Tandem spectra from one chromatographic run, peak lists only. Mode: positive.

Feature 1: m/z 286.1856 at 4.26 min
104.046:2 117.066:2 132.042:5 145.052:4 146.057:4 147.070:6 154.067:2 158.059:16 159.070:14 160.079:6 162.061:9 167.081:6 168.084:2 171.067:2 172.079:15 173.078:2 175.062:14 176.069:3 181.062:2 182.096:3 183.069:8 184.075:33 185.085:6 186.083:11 187.063:5 188.072:12 197.079:4 198.089:29 199.096:12 212.112:4 213.132:2 226.127:3 240.141:9 268.168:3 284.197:9 286.182:100

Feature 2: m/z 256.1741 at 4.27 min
114.954:4 119.049:7 130.065:5 146.060:22 147.073:5 154.064:6 159.068:100 161.080:5 162.056:7 172.078:62 173.083:15 174.061:6 175.064:20 176.071:28 184.075:35 185.089:18 186.060:54 187.054:7 188.061:15 189.074:6 198.083:7 200.071:20 212.138:6 229.109:8

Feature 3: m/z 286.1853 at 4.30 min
132.049:4 146.058:4 147.073:3 156.077:5 158.062:8 159.068:40 160.076:4 161.087:4 162.055:9 168.079:5 171.067:3 172.077:13 173.083:6 174.056:8 175.063:26 176.067:6 180.077:3 183.068:12 184.076:41 185.083:14 186.081:16 188.068:13 189.072:3 196.069:3 198.093:42 199.094:7 200.079:4 202.082:6 212.104:8 213.114:4 226.127:7 240.143:5 268.175:4 270.191:4 284.201:16 286.182:100

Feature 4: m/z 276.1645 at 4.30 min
132.049:2 146.061:7 147.070:5 149.066:3 159.070:11 160.074:4 161.069:5 162.055:7 172.074:10 173.077:6 175.061:49 176.066:9 177.043:3 183.066:3 186.090:7 187.098:6 188.071:8 189.076:7 191.059:3 193.215:3 202.087:5 204.138:2 206.009:2 216.111:2 256.184:5 273.203:18 274.182:100 276.166:12

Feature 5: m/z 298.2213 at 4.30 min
95.088:16 146.060:13 155.007:11 159.068:100 160.070:14 162.060:12 167.081:20 172.075:88 173.080:33 175.058:13 184.076:30 186.093:24 197.079:13 198.092:13 200.106:19 207.054:19 209.086:11 213.114:17 224.111:11 296.200:27

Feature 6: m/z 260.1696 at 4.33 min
79.054:1 104.053:1 146.062:7 147.069:11 148.073:1 158.061:2 159.064:1 161.048:1 174.056:2 175.064:55 176.065:9 177.074:1 186.056:29 187.057:5 188.072:12 189.075:4 200.070:2 258.150:18 260.166:100

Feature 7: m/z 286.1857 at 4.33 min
105.037:4 129.071:4 130.062:4 132.055:5 144.046:4 146.061:13 147.060:8 154.064:4 156.080:5 158.059:15 159.069:51 160.075:7 161.048:6 162.057:20 163.060:6 172.078:21 173.082:5 174.058:6 175.061:31 176.082:3 183.073:18 184.077:39 185.087:17 186.067:20 188.075:5 198.095:43 199.096:7 200.077:5 201.076:4 210.098:4 212.109:16 226.121:7 240.141:9 268.169:3 284.203:16 286.183:100

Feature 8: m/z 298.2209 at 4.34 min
95.094:8 130.065:4 159.071:31 160.075:10 163.158:7 172.079:31 173.090:16 178.039:10 184.068:8 186.088:7 187.098:4 198.095:19 201.126:6 202.113:5 203.093:5 210.082:6 224.108:8 254.148:6 272.198:5 296.200:19 298.218:100

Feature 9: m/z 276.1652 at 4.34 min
120.046:2 146.056:3 147.070:12 159.071:9 160.073:4 161.071:4 162.058:4 172.078:5 173.082:5 174.085:2 175.063:47 176.068:8 186.090:5 188.073:6 189.079:4 192.189:2 200.106:3 202.090:4 203.093:2 209.953:2 215.129:3 273.205:32 274.184:100 276.163:10

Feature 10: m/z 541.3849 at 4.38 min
181.062:4 181.174:4 184.085:4 185.092:2 259.058:3 268.165:2 270.186:100 270.299:3 271.190:19 272.202:67 273.204:22 274.210:4 275.182:2 418.040:2 437.185:7

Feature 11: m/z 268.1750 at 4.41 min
158.061:3 159.069:21 168.082:9 172.075:14 173.085:3 184.077:100 185.085:30 186.090:10 198.093:8 199.094:2

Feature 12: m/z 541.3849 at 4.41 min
159.072:2 172.060:4 173.082:3 184.080:5 185.089:3 198.092:3 270.188:100 271.191:12 272.203:100 273.204:17 274.214:3 286.159:3 303.981:2 366.231:3 444.321:3 451.484:2 468.075:3

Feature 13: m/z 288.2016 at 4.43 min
103.054:3 104.049:3 130.070:5 144.037:3 145.053:3 146.064:8 147.067:7 148.071:3 156.086:3 158.060:32 159.068:70 160.075:10 162.056:22 163.059:5 172.077:25 173.083:6 174.058:7 175.064:45 176.066:8 183.068:15 184.078:49 185.080:11 186.079:5 187.092:3 188.071:18 189.076:9 198.092:44 199.099:10 200.102:6 202.086:6 213.110:3 226.129:3 240.142:5 254.165:3 270.186:6 286.181:100

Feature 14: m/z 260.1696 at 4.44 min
116.050:1 130.035:2 131.077:2 133.054:2 146.058:4 147.068:12 148.079:1 156.088:1 159.072:1 163.060:2 175.064:35 176.065:5 177.071:1 186.056:13 187.060:3 188.070:8 189.074:1 190.100:2 200.084:3 201.079:1 202.094:4 204.111:2 210.082:1 258.152:8 260.167:100

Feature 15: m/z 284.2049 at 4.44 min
83.088:5 130.072:8 144.043:6 145.056:7 146.061:34 156.085:9 158.060:47 159.069:67 160.075:18 162.054:21 168.081:7 171.068:9 172.077:27 173.082:6 174.056:14 175.063:25 176.074:12 180.086:5 183.068:44 184.075:74 185.084:14 186.060:43 188.070:19 196.079:7 197.099:4 198.091:100 199.102:9 200.073:8 202.095:9 210.098:6 212.106:22 213.104:5 226.131:6 240.137:14 254.153:6 284.201:39

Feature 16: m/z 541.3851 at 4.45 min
159.072:6 172.074:4 185.081:4 215.007:6 218.111:3 227.136:3 234.163:3 270.188:100 271.192:26 272.204:57 273.205:16 275.034:4 353.068:4 397.258:5 401.321:3 480.358:4

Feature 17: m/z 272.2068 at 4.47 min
130.065:1 145.057:1 146.061:2 147.071:1 158.063:1 159.070:44 160.073:6 168.081:4 172.077:26 173.082:5 175.065:4 184.077:41 185.083:21 186.090:8 187.096:2 198.091:3 199.096:1 200.108:1 270.187:39 272.203:100

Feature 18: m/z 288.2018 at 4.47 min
116.051:3 130.071:6 144.047:6 145.051:3 146.058:9 147.069:3 156.086:2 158.061:16 159.068:62 160.073:10 162.056:17 163.058:7 171.071:2 172.078:17 173.084:6 174.058:10 175.063:29 176.071:10 183.069:7 184.075:41 185.081:11 186.079:4 188.071:12 189.078:3 198.091:44 199.095:10 200.098:7 201.090:2 202.090:2 212.111:5 213.109:5 214.126:5 226.122:6 240.137:9 270.187:6 286.182:100

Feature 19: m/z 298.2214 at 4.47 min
98.025:3 130.072:3 145.062:2 158.059:5 159.068:45 160.072:9 162.060:3 168.087:3 172.078:44 173.082:16 175.066:3 184.074:9 186.097:3 188.041:3 196.076:3 198.088:5 200.115:2 210.091:4 211.100:3 224.111:3 256.204:2 258.146:2 296.202:14 298.218:100

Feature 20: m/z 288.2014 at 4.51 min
129.073:3 130.072:5 131.069:3 144.044:10 146.060:17 147.071:10 148.069:4 154.064:4 156.082:7 158.061:18 159.070:82 160.073:16 162.055:16 163.060:4 172.076:21 173.079:6 174.057:8 175.063:53 176.069:10 183.066:17 184.077:56 185.084:10 187.061:3 188.071:19 197.082:5 198.093:51 199.095:11 200.102:9 212.112:4 214.117:3 226.121:4 240.138:9 244.168:7 254.160:3 270.190:5 286.184:100

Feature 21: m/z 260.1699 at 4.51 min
104.046:2 121.046:3 134.071:3 135.069:2 143.066:2 144.081:2 146.063:9 147.069:6 158.053:2 160.071:2 162.052:2 174.053:3 175.063:40 176.068:7 177.062:2 186.053:5 187.064:2 188.071:6 201.117:2 258.149:4 260.167:100

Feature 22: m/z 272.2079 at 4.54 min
158.062:2 159.071:48 160.075:6 168.083:4 172.078:25 173.083:5 184.079:41 185.085:17 186.091:6 187.096:1 198.092:3 270.189:35 272.205:100

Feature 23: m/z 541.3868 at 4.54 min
159.075:2 172.077:3 185.081:4 270.188:100 271.190:17 272.203:86 273.204:12

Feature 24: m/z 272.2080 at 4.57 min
145.054:3 158.062:4 159.070:100 160.074:12 168.081:4 172.078:65 173.082:13 184.076:31 185.083:17 186.090:10 198.095:2 270.186:34

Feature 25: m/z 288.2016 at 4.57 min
118.063:3 130.063:5 144.047:9 146.061:15 147.067:9 158.058:13 159.069:100 160.073:17 162.058:38 172.076:39 173.080:6 174.057:12 175.064:87 176.071:16 184.073:7 186.084:48 187.090:5 188.071:27 189.076:14 198.088:4 214.116:8 242.152:11 270.180:8 286.184:63

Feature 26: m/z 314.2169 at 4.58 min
133.076:6 142.144:7 144.051:6 147.065:10 153.100:6 154.072:9 158.063:21 159.071:55 160.079:15 172.073:18 174.056:11 175.062:20 177.071:8 184.074:38 185.089:8 186.097:7 187.089:7 188.067:17 191.003:5 196.067:9 199.079:15 202.096:8 212.110:8 213.076:6 216.098:10 225.047:8 230.123:7 244.138:12 245.095:10 254.249:6 272.208:7 296.223:9 296.330:9 312.193:8 314.213:100

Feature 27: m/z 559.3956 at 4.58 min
123.116:6 263.188:7 270.186:29 272.202:100 273.206:23 285.210:5 288.195:65 289.194:15 290.186:4 298.219:14 385.131:5 425.224:6

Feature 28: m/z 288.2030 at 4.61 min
116.050:5 119.069:2 130.066:5 144.047:5 146.059:15 147.067:12 158.059:10 159.069:86 160.074:11 162.056:21 172.077:26 173.083:5 174.057:6 175.063:100 176.067:11 186.083:24 187.080:3 188.072:24 189.078:7 200.103:5 201.079:3 202.084:7 214.122:5 228.136:4 270.187:6 286.183:42

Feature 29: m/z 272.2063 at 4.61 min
92.061:2 119.070:4 120.045:4 131.077:2 132.089:2 133.062:4 144.043:4 146.056:5 147.067:7 158.061:10 158.975:2 159.067:100 160.070:16 167.080:6 168.082:10 169.088:7 172.077:71 173.082:20 174.071:2 175.060:13 177.079:3 184.078:57 185.084:40 186.075:5 187.084:7 188.070:6 191.138:4 199.088:4 200.078:4 201.072:3 204.001:3 214.110:3 228.136:3 229.176:2 233.101:3 270.186:100

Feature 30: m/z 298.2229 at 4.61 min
130.068:3 144.045:2 145.054:3 156.087:3 158.061:4 159.069:87 160.072:14 172.076:100 173.081:19 174.089:6 183.068:4 184.079:16 185.085:5 186.091:9 187.098:2 196.075:3 197.084:3 198.089:10 200.111:6 210.090:6 211.096:3 212.105:5 214.125:2 224.105:3 228.142:3 256.195:2 283.031:4 296.202:21

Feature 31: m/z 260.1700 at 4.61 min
105.030:3 133.054:2 146.060:5 147.070:15 148.071:3 159.072:2 174.055:3 175.063:45 176.073:7 186.050:3 187.063:3 188.073:6 189.073:10 200.106:4 201.084:4 258.165:2 260.167:100

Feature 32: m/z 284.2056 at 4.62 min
89.999:4 104.046:4 146.061:66 147.064:13 153.061:5 158.069:6 159.068:23 160.072:5 168.083:6 171.075:3 172.079:9 174.058:25 175.063:87 176.068:13 183.074:6 184.078:17 185.082:24 186.057:100 188.072:40 189.075:17 192.056:5 196.078:5 198.090:25 200.075:21 201.080:9 202.088:10 211.136:5 212.108:5 214.092:5 215.998:5 216.105:4 227.073:4 242.130:4 262.971:7 268.164:6 284.203:71

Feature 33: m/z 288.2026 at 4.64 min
130.065:1 144.047:1 146.061:2 147.069:3 158.061:3 159.069:13 160.071:2 162.055:5 172.077:5 173.083:2 174.059:1 175.064:21 176.067:3 186.084:4 187.068:1 188.072:5 189.077:1 190.080:1 200.104:1 202.087:1 203.085:1 270.187:1 286.186:8 288.199:100

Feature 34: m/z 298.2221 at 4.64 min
130.064:1 145.055:3 146.059:1 158.062:2 159.069:28 160.073:4 172.077:45 173.082:11 174.084:1 175.069:1 183.066:1 184.079:2 185.085:3 186.092:4 188.067:1 198.093:4 199.099:2 200.104:1 210.090:3 211.097:1 224.111:1 228.138:2 296.202:8 298.218:100

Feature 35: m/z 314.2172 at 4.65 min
132.042:6 146.065:8 158.072:15 159.068:69 160.087:5 162.060:5 163.052:6 171.033:6 172.077:44 173.087:9 174.059:14 175.063:37 176.072:17 184.078:38 185.087:13 186.083:15 188.067:7 198.091:16 199.088:5 200.106:5 204.111:5 207.035:7 209.090:6 210.094:5 211.099:7 225.043:10 230.133:5 245.125:11 271.158:5 272.040:5 284.200:6 286.212:5 296.203:12 297.201:6 312.220:5 314.216:100

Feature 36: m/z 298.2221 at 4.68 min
131.077:1 145.052:1 146.065:2 158.054:2 159.069:33 160.072:9 172.077:42 173.079:11 183.065:3 184.075:4 185.083:2 186.094:4 188.076:1 197.080:1 198.090:3 199.095:1 200.107:2 210.094:4 211.099:2 212.104:2 224.108:1 225.109:1 226.128:1 242.150:1 296.201:7 298.218:100

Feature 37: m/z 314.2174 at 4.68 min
130.067:5 146.064:8 148.040:4 158.062:21 159.070:51 160.082:8 161.040:5 162.052:20 167.039:6 172.076:63 173.082:10 174.056:8 175.063:29 176.068:7 183.069:5 184.079:22 185.088:16 186.092:14 188.072:11 189.073:6 196.087:12 198.088:8 200.099:6 202.086:22 210.091:6 212.111:20 216.098:10 224.108:7 228.098:8 230.112:6 231.126:5 254.147:4 296.201:19 297.208:5 298.208:5 314.214:100

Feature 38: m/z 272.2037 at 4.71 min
130.064:10 143.088:12 146.062:20 147.073:11 156.096:15 159.068:71 160.073:39 168.092:17 170.051:16 172.075:82 173.081:35 175.060:56 176.063:13 182.101:12 184.076:48 185.084:50 186.060:27 187.089:21 188.067:13 189.065:11 198.091:37 201.054:13 202.085:11 214.129:10 247.134:10 270.180:100

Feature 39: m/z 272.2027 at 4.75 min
147.073:9 159.070:36 160.076:21 162.052:6 168.087:5 172.079:48 175.062:6 184.075:48 185.081:5 186.056:13 186.993:8 188.072:5 189.073:6 199.097:5 270.187:41 272.200:100

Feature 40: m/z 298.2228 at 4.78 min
130.064:1 145.054:1 158.061:2 159.069:32 160.074:5 172.077:39 173.083:9 184.075:3 185.085:1 186.091:4 198.094:3 199.100:1 200.107:1 210.091:1 228.136:1 296.203:4 298.219:100

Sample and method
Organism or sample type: Pseudomonas aeruginosa
Mass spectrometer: microTOF LC
Preparation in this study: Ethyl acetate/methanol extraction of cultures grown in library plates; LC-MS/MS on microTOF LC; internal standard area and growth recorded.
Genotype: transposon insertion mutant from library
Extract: ethyl acetate/methanol
Strain: PA14
Title: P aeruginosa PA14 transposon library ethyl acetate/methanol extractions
